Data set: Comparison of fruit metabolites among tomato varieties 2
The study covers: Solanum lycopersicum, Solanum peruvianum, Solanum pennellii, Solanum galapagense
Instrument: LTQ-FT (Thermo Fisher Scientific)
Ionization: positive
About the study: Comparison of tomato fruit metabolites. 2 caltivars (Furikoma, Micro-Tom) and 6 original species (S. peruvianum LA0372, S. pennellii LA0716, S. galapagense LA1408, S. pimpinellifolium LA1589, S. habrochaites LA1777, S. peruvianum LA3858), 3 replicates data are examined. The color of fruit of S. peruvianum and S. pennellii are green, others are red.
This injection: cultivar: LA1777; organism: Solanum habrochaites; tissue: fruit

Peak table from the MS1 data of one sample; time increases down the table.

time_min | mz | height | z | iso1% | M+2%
34.47 | 835.532 | 1.6e4 | - | - | -
34.47 | 236.182 | 1.5e4 | - | - | -
34.47 | 236.177 | 1.0e4 | - | - | -
34.50 | 469.354 | 5.0e4 | - | - | -
34.50 | 253.079 | 4.0e4 | - | - | -
34.50 | 610.211 | 1.8e4 | - | - | -
34.56 | 540.604 | 2.9e4 | 3 | 60 | -
34.56 | 254.093 | 1.8e4 | - | - | -
34.56 | 382.029 | 1.7e4 | - | - | -
34.59 | 381.036 | 2.9e4 | - | - | -
34.59 | 470.356 | 1.3e4 | - | - | -
34.59 | 294.264 | 1.2e4 | - | - | -
34.61 | 380.036 | 1.6e4 | - | - | -
34.61 | 267.236 | 1.1e4 | - | - | -
34.64 | 249.206 | 6.0e4 | - | - | -
34.66 | 198.185 | 1.4e4 | - | - | -
34.66 | 610.304 | 8.1e3 | - | - | -
34.69 | 236.185 | 5.8e4 | - | - | -
34.69 | 546.278 | 1.4e4 | - | - | -
34.72 | 377.043 | 6.9e4 | - | - | -
34.72 | 266.233 | 6.3e4 | - | - | -
34.72 | 476.277 | 2.2e4 | - | - | -
34.72 | 382.029 | 1.6e4 | - | - | -
34.72 | 311.995 | 7.6e3 | - | - | -
34.74 | 207.159 | 9.4e3 | - | - | -
34.77 | 309.998 | 2.1e4 | - | - | -
34.77 | 783.555 | 1.3e4 | - | - | -
34.77 | 540.621 | 7.3e3 | 3 | 89 | -
34.82 | 470.357 | 1.4e4 | - | - | -
34.82 | 611.277 | 7.7e3 | - | - | -
34.85 | 236.184 | 8.2e4 | - | - | -
34.85 | 142.098 | 3.7e4 | - | - | -
34.85 | 381.036 | 2.8e4 | - | - | -
34.85 | 1101.658 | 1.2e4 | - | - | -
34.85 | 730.540 | 8.0e3 | - | - | -
34.90 | 426.262 | 1.3e4 | - | - | -
34.90 | 541.274 | 8.5e3 | - | - | -
34.98 | 610.212 | 1.0e4 | - | - | -
35.01 | 1102.667 | 8.1e3 | - | - | -
35.04 | 236.184 | 7.9e4 | - | - | -
35.04 | 239.212 | 1.4e4 | - | - | -
35.04 | 224.186 | 1.2e4 | - | - | -
35.06 | 810.935 | 1.6e4 | - | - | -
35.06 | 541.616 | 1.2e4 | - | - | -
35.09 | 308.001 | 2.2e4 | - | - | -
35.09 | 782.601 | 7.5e3 | - | - | -
35.12 | 378.039 | 4.2e4 | - | - | -
35.12 | 271.188 | 1.6e4 | - | - | -
35.12 | 343.267 | 9.4e3 | - | - | -
35.15 | 697.482 | 8.1e3 | - | - | -
35.17 | 810.376 | 1.5e4 | - | - | -
35.17 | 249.203 | 8.2e3 | - | - | -
35.20 | 142.098 | 3.7e4 | - | - | -
35.20 | 760.586 | 9.0e3 | - | - | -
35.23 | 381.036 | 2.5e4 | - | - | -
35.23 | 756.556 | 1.1e4 | - | - | -
35.25 | 780.538 | 2.4e4 | - | - | -
35.25 | 685.481 | 8.9e3 | - | - | -
35.31 | 239.212 | 1.5e4 | - | - | -
35.31 | 280.248 | 8.8e3 | - | - | -
35.33 | 266.233 | 6.6e4 | - | - | -
35.33 | 476.277 | 2.6e4 | - | - | -
35.33 | 382.029 | 1.7e4 | - | - | -
35.33 | 780.572 | 7.1e3 | - | - | -
35.36 | 783.590 | 9.2e3 | - | - | -
35.36 | 1118.688 | 8.6e3 | - | - | -
35.39 | 142.098 | 3.5e4 | - | - | -
35.39 | 143.118 | 1.1e4 | - | - | -
35.41 | 540.939 | 1.7e4 | - | - | -
35.41 | 541.615 | 1.1e4 | - | - | -
35.41 | 235.185 | 6.6e3 | - | - | -
35.44 | 236.184 | 7.8e4 | - | - | -
35.47 | 308.001 | 1.7e4 | - | - | -
35.47 | 250.210 | 9.5e3 | - | - | -
35.47 | 1124.644 | 6.9e3 | - | - | -
35.49 | 142.098 | 3.5e4 | - | - | -
35.52 | 819.416 | 8.1e3 | - | - | -
35.54 | 1123.642 | 1.2e4 | - | - | -
35.54 | 267.236 | 8.0e3 | - | - | -
35.54 | 380.042 | 7.2e3 | - | - | -
35.57 | 541.282 | 3.3e4 | - | - | -
35.57 | 760.587 | 9.5e3 | - | - | -
35.57 | 811.903 | 8.2e3 | - | - | -
35.60 | 309.998 | 1.9e4 | - | - | -
35.60 | 545.944 | 1.3e4 | - | - | -
35.62 | 249.207 | 3.9e4 | - | - | -
35.62 | 810.883 | 1.4e4 | - | - | -
35.65 | 783.556 | 2.0e4 | - | - | -
35.65 | 308.001 | 1.9e4 | - | - | -
35.65 | 295.227 | 1.6e4 | - | - | -
35.65 | 540.621 | 1.0e4 | - | - | -
35.65 | 781.540 | 9.9e3 | - | - | -
35.68 | 541.275 | 1.2e4 | - | - | -
35.68 | 697.481 | 8.7e3 | - | - | -
35.70 | 251.164 | 3.2e4 | - | - | -
35.70 | 330.264 | 1.0e4 | - | - | -
35.73 | 1120.731 | 1.2e4 | - | - | -
35.76 | 917.477 | 1.1e4 | - | - | -
35.76 | 381.032 | 7.3e3 | - | - | -
35.78 | 266.233 | 4.9e4 | - | - | -
